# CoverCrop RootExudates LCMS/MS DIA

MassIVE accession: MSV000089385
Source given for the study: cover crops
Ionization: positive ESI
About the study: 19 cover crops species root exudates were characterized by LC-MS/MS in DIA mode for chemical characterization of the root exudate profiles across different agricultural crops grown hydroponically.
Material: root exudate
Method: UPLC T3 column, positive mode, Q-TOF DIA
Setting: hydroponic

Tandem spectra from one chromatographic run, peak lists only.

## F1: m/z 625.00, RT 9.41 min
296.258 (100) | 297.261 (18) | 357.262 (18) | 394.204 (24) | 401.288 (63) | 402.292 (13) | 415.210 (22) | 438.191 (27) | 451.232 (37) | 611.305 (25)

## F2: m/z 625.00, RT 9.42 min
296.258 (100) | 297.262 (19) | 357.262 (13) | 394.206 (27) | 401.288 (89) | 402.292 (17) | 415.210 (22) | 438.190 (28) | 451.231 (43) | 611.304 (25)

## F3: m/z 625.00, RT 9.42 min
296.258 (89) | 297.261 (18) | 314.277 (11) | 394.203 (22) | 401.288 (100) | 402.291 (20) | 415.209 (18) | 438.190 (24) | 451.231 (43) | 611.304 (26)

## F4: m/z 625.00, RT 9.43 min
296.258 (82) | 297.261 (14) | 314.278 (10) | 394.203 (21) | 401.288 (100) | 402.291 (19) | 415.209 (13) | 438.190 (22) | 451.231 (41) | 611.304 (27)

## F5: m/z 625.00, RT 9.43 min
264.233 (12) | 296.258 (81) | 297.260 (14) | 314.280 (13) | 394.202 (21) | 401.288 (100) | 402.291 (20) | 438.190 (23) | 451.231 (44) | 611.304 (34)

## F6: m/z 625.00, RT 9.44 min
264.233 (16) | 296.257 (85) | 297.260 (15) | 314.280 (15) | 394.204 (24) | 401.288 (100) | 402.291 (20) | 438.191 (22) | 451.231 (47) | 611.304 (41)

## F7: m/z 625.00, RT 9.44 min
276.233 (19) | 296.256 (85) | 365.137 (26) | 394.204 (26) | 401.288 (100) | 402.292 (21) | 438.191 (22) | 445.314 (23) | 451.232 (49) | 611.305 (46)

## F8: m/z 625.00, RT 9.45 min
264.234 (22) | 296.255 (72) | 314.283 (20) | 357.148 (31) | 365.137 (41) | 394.204 (23) | 401.288 (100) | 445.314 (64) | 451.231 (43) | 611.304 (45)

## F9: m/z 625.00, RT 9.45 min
264.233 (20) | 296.251 (48) | 351.131 (25) | 357.148 (42) | 365.137 (42) | 401.288 (81) | 445.314 (100) | 446.316 (23) | 451.231 (29) | 611.305 (35)

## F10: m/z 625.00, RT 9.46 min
296.249 (24) | 351.131 (27) | 357.148 (42) | 365.137 (30) | 401.288 (47) | 423.252 (15) | 445.314 (100) | 446.318 (24) | 451.230 (15) | 611.304 (20)

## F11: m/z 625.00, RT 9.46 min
296.241 (10) | 351.131 (26) | 357.147 (43) | 365.137 (20) | 401.288 (26) | 423.252 (14) | 445.314 (100) | 446.317 (22) | 451.231 (10) | 611.304 (15)

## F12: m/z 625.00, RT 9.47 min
296.242 (9) | 351.130 (31) | 357.148 (48) | 358.151 (9) | 365.137 (15) | 401.288 (16) | 423.251 (11) | 445.314 (100) | 446.317 (24) | 611.304 (13)
